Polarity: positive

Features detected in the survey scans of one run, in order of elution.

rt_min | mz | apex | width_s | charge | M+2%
6.67 | 736.483 | 6.7e3 | 3 | 1 | -
6.67 | 478.327 | 4.4e3 | 11 | - | -
6.67 | 274.656 | 9.2e3 | 2 | 2 | -
6.68 | 391.245 | 8.4e3 | 3 | - | -
6.69 | 692.457 | 6.5e3 | 3 | 1 | -
6.69 | 627.533 | 3.8e3 | 32 | - | -
6.70 | 389.220 | 4.7e3 | 3 | - | -
6.70 | 722.503 | 3.8e3 | 5 | 1 | -
6.70 | 349.295 | 2.3e4 | 3 | - | -
6.70 | 350.325 | 2.1e4 | 3 | 1 | -
6.70 | 467.329 | 4.4e3 | 5 | - | -
6.70 | 394.351 | 4.1e3 | 3 | - | -
6.70 | 360.362 | 3.9e3 | 3 | - | -
6.71 | 151.096 | 1.0e4 | 3 | 1 | -
6.71 | 343.224 | 7.6e3 | 3 | 1 | -
6.72 | 502.261 | 1.9e4 | 4 | - | -
6.72 | 228.233 | 1.6e4 | 3 | - | -
6.72 | 252.136 | 7.8e3 | 4 | - | -
6.72 | 292.300 | 6.1e3 | 4 | 1 | -
6.72 | 678.476 | 5.5e3 | 5 | 1 | -
6.73 | 530.359 | 9.1e3 | 4 | - | -
6.73 | 648.430 | 5.6e3 | 4 | 1 | -
6.74 | 245.635 | 3.8e3 | 4 | - | -
6.74 | 506.358 | 1.7e4 | 4 | 1 | -
6.74 | 634.451 | 7.4e3 | 4 | 1 | -
6.76 | 590.425 | 7.7e3 | 5 | 1 | -
6.76 | 604.406 | 4.6e3 | 4 | 1 | -
6.77 | 494.324 | 8.4e3 | 3 | 1 | -
6.77 | 217.104 | 4.7e3 | 3 | - | -
6.78 | 546.400 | 6.9e3 | 5 | - | -
6.79 | 534.390 | 1.9e4 | 3 | 1 | -
6.79 | 536.371 | 8.8e3 | 3 | - | -
6.79 | 512.311 | 5.3e3 | 3 | 1 | -
6.79 | 264.640 | 4.5e3 | 2 | 2 | -
6.79 | 677.339 | 4.4e3 | 3 | 1 | -
6.79 | 246.125 | 3.7e3 | 2 | - | -
6.80 | 394.270 | 6.3e3 | 3 | 1 | -
6.80 | 485.232 | 4.3e3 | 3 | - | -
6.80 | 286.674 | 4.1e3 | 3 | - | -
6.80 | 560.380 | 4.1e3 | 4 | 1 | -
6.81 | 255.945 | 5.9e3 | 4 | - | -
6.81 | 217.107 | 4.7e3 | 2 | - | -
6.81 | 502.374 | 4.4e3 | 4 | 1 | -
6.83 | 463.302 | 4.1e3 | 5 | - | -
6.83 | 375.253 | 5.0e3 | 5 | - | -
6.83 | 419.275 | 5.0e3 | 5 | - | -
6.84 | 255.942 | 5.1e3 | 4 | - | -
6.84 | 125.083 | 5.7e3 | 17 | - | -
6.85 | 360.362 | 2.1e4 | 3 | 1 | -
6.85 | 245.635 | 4.0e3 | 2 | - | -
6.85 | 516.353 | 3.7e3 | 3 | - | -
6.85 | 574.387 | 6.0e3 | 3 | 1 | -
6.85 | 474.293 | 3.9e3 | 3 | - | -
6.86 | 346.269 | 7.3e3 | 3 | 1 | -
6.86 | 324.289 | 7.5e3 | 3 | 1 | -
6.86 | 496.374 | 4.3e3 | 3 | - | -
6.87 | 450.355 | 2.2e4 | 3 | 1 | -
6.88 | 260.638 | 6.7e3 | 2 | - | -
6.88 | 285.241 | 1.4e4 | 3 | 1 | -
6.88 | 504.304 | 7.8e3 | 3 | - | -
6.88 | 387.205 | 5.7e3 | 3 | 1 | -
6.88 | 261.137 | 3.9e3 | 2 | - | -
6.89 | 260.641 | 6.6e3 | 3 | - | -
6.89 | 330.244 | 5.0e3 | 4 | - | -
6.89 | 375.249 | 7.0e3 | 4 | 1 | -
6.90 | 353.268 | 5.8e3 | 3 | - | -
6.90 | 546.352 | 1.1e4 | 3 | 1 | -
6.91 | 281.662 | 1.1e4 | 3 | 2 | -
6.91 | 476.372 | 5.3e3 | 3 | 1 | -
6.92 | 115.963 | 6.4e3 | 153 | - | -
6.93 | 225.911 | 8.3e3 | 39 | - | -
6.93 | 229.142 | 3.9e3 | 8 | - | -
6.94 | 312.361 | 7.9e3 | 3 | 1 | -
6.95 | 372.273 | 4.8e3 | 26 | 2 | -
6.95 | 399.770 | 1.5e4 | 62 | 2 | -
6.95 | 413.272 | 5.0e3 | 25 | - | -
6.95 | 229.139 | 3.9e3 | 12 | - | -
6.96 | 478.327 | 1.0e4 | 9 | 1 | -
6.96 | 450.290 | 4.0e3 | 13 | - | -
6.96 | 309.204 | 7.8e3 | 3 | 1 | -
6.96 | 400.379 | 4.8e3 | 3 | 1 | -
6.96 | 239.966 | 3.9e3 | 4 | - | -
6.98 | 125.083 | 5.7e3 | 7 | - | -
7.00 | 480.404 | 2.3e4 | 4 | 1 | -
7.00 | 171.103 | 1.6e4 | 3 | 2 | -
7.00 | 191.618 | 1.3e4 | 3 | 2 | -
7.00 | 180.109 | 7.8e3 | 3 | 2 | -
7.00 | 322.228 | 7.5e3 | 2 | - | -
7.00 | 404.194 | 6.1e3 | 2 | - | -
7.00 | 413.269 | 5.2e3 | 3 | - | -
7.00 | 211.204 | 4.4e3 | 3 | - | -
7.00 | 471.156 | 4.2e3 | 3 | 1 | -
7.00 | 441.188 | 5.8e3 | 3 | 1 | -
7.00 | 516.346 | 5.2e3 | 2 | - | -
7.00 | 325.235 | 5.1e3 | 3 | - | -
7.00 | 308.188 | 4.2e3 | 3 | - | -
7.01 | 338.346 | 1.2e4 | 2 | - | -
7.01 | 101.950 | 7.8e3 | 1 | - | -
7.01 | 231.909 | 7.5e3 | 1 | - | -
7.01 | 151.035 | 5.9e3 | 16 | - | -
7.01 | 100.112 | 3.9e3 | 1 | - | -
7.02 | 448.288 | 9.3e3 | 3 | - | -
7.02 | 541.337 | 6.1e3 | 3 | - | -
7.02 | 550.385 | 6.0e3 | 4 | 1 | -
7.02 | 808.581 | 1.9e4 | 4 | 1 | -
7.02 | 411.761 | 1.7e4 | 2 | 2 | -
7.02 | 566.276 | 1.2e4 | 3 | 1 | -
7.02 | 780.548 | 1.0e4 | 5 | 1 | -
7.02 | 867.542 | 5.7e3 | 4 | 1 | -
7.02 | 806.560 | 4.2e3 | 5 | - | -
7.03 | 538.244 | 1.4e4 | 3 | 1 | 41
7.03 | 310.309 | 1.1e4 | 4 | - | -
7.03 | 482.838 | 8.7e3 | 2 | - | -
7.03 | 518.254 | 8.0e3 | 4 | 1 | -
7.03 | 421.270 | 5.4e3 | 13 | 1 | -
7.03 | 588.259 | 4.9e3 | 3 | - | -
7.03 | 500.244 | 4.6e3 | 4 | - | -
7.03 | 963.636 | 4.6e3 | 2 | 1 | -
7.03 | 269.643 | 1.5e4 | 3 | - | -
7.03 | 461.264 | 1.2e4 | 4 | 1 | 13
7.03 | 424.771 | 8.8e3 | 3 | - | -
7.03 | 273.166 | 6.5e3 | 3 | - | -
7.03 | 583.269 | 3.7e3 | 4 | - | -
7.04 | 311.258 | 1.9e4 | 3 | 1 | -
7.04 | 329.268 | 9.6e3 | 3 | 1 | -
7.04 | 413.221 | 8.0e3 | 3 | - | -
7.04 | 184.111 | 7.6e3 | 2 | 2 | -
7.04 | 432.786 | 4.7e3 | 2 | 2 | -
7.04 | 219.210 | 4.2e3 | 3 | - | -
7.05 | 445.793 | 8.4e3 | 3 | 2 | -
7.05 | 514.330 | 5.0e3 | 3 | 2 | -
7.05 | 541.293 | 4.0e3 | 2 | 2 | -
7.05 | 543.344 | 2.2e4 | 3 | 2 | -
7.05 | 524.906 | 2.0e4 | 2 | 1 | -
7.05 | 506.359 | 1.7e4 | 3 | 1 | -
7.05 | 631.328 | 1.2e4 | 3 | 1 | -
7.05 | 646.275 | 7.2e3 | 3 | 1 | 27
7.05 | 526.023 | 5.9e3 | 2 | - | -
7.05 | 370.365 | 5.2e3 | 3 | - | -
7.05 | 530.377 | 4.8e3 | 3 | - | -
7.05 | 614.336 | 4.3e3 | 3 | 1 | -
7.05 | 303.193 | 3.9e3 | 4 | 2 | -
7.06 | 625.310 | 8.4e3 | 3 | - | -
7.06 | 184.073 | 7.2e3 | 3 | - | -
7.06 | 592.345 | 6.1e3 | 3 | 1 | 22
7.06 | 294.187 | 5.1e3 | 4 | 2 | -
7.06 | 626.302 | 4.8e3 | 2 | - | -
7.06 | 332.629 | 4.5e3 | 4 | 2 | -
7.06 | 554.333 | 3.8e3 | 3 | 2 | -
7.06 | 290.669 | 1.8e4 | 3 | 2 | -
7.06 | 323.638 | 8.2e3 | 4 | 2 | -
7.06 | 315.650 | 3.7e3 | 4 | 2 | -
7.07 | 735.418 | 1.0e4 | 3 | 1 | -
7.07 | 221.117 | 6.8e3 | 4 | - | -
7.07 | 468.441 | 3.9e3 | 2 | 1 | -
7.07 | 600.404 | 3.7e3 | 3 | 1 | -
7.08 | 442.388 | 4.8e3 | 3 | 1 | -
7.09 | 475.281 | 9.9e3 | 8 | 1 | -
7.10 | 339.288 | 8.7e3 | 10 | - | -
7.10 | 371.766 | 5.5e3 | 47 | - | -
7.10 | 217.107 | 4.7e3 | 3 | - | -
7.10 | 229.139 | 4.0e3 | 2 | - | -
7.11 | 412.777 | 5.1e3 | 48 | - | -
7.11 | 341.266 | 5.0e3 | 2 | - | -
7.11 | 229.142 | 3.7e3 | 5 | - | -
7.12 | 273.650 | 5.0e3 | 3 | - | -
7.12 | 367.322 | 4.0e3 | 4 | 1 | -
7.12 | 297.239 | 3.9e3 | 4 | - | -
7.13 | 530.321 | 1.1e4 | 3 | - | -
7.13 | 273.646 | 4.9e3 | 3 | - | -
7.13 | 724.521 | 4.2e3 | 3 | - | -
7.13 | 490.330 | 4.2e3 | 4 | - | -
7.14 | 724.531 | 4.6e3 | 6 | - | -
7.14 | 367.198 | 1.9e4 | 3 | 1 | -
7.14 | 197.173 | 1.5e4 | 162 | - | -
7.14 | 425.477 | 1.0e4 | 2 | - | -
7.14 | 403.487 | 7.6e3 | 2 | - | -
7.14 | 422.258 | 7.5e3 | 3 | 2 | -
7.14 | 504.227 | 7.1e3 | 3 | 1 | -
7.14 | 377.260 | 6.3e3 | 3 | 2 | -
7.14 | 176.122 | 5.4e3 | 4 | 2 | -
7.14 | 471.258 | 5.2e3 | 3 | - | -
7.14 | 549.384 | 4.5e3 | 2 | 2 | -
7.14 | 131.001 | 4.2e3 | 3 | - | -
7.14 | 213.130 | 3.7e3 | 3 | - | -
7.15 | 351.249 | 2.3e4 | 4 | 1 | -
7.15 | 572.369 | 1.9e4 | 4 | 1 | -
7.15 | 385.751 | 1.7e4 | 3 | - | -
7.15 | 397.243 | 1.4e4 | 3 | 1 | 21
7.15 | 441.237 | 1.3e4 | 3 | 1 | 17
7.15 | 334.205 | 1.0e4 | 3 | 1 | -
7.15 | 255.232 | 9.6e3 | 3 | 1 | -
7.15 | 293.179 | 8.6e3 | 3 | - | -
7.15 | 340.253 | 7.7e3 | 3 | 2 | -
7.15 | 458.801 | 6.8e3 | 3 | - | -
7.15 | 563.901 | 6.0e3 | 4 | 2 | -
7.15 | 185.115 | 5.7e3 | 64 | - | -
7.15 | 512.374 | 4.0e3 | 2 | 2 | -
7.15 | 430.212 | 1.1e4 | 4 | 1 | -
7.15 | 294.672 | 1.1e4 | 4 | 2 | -
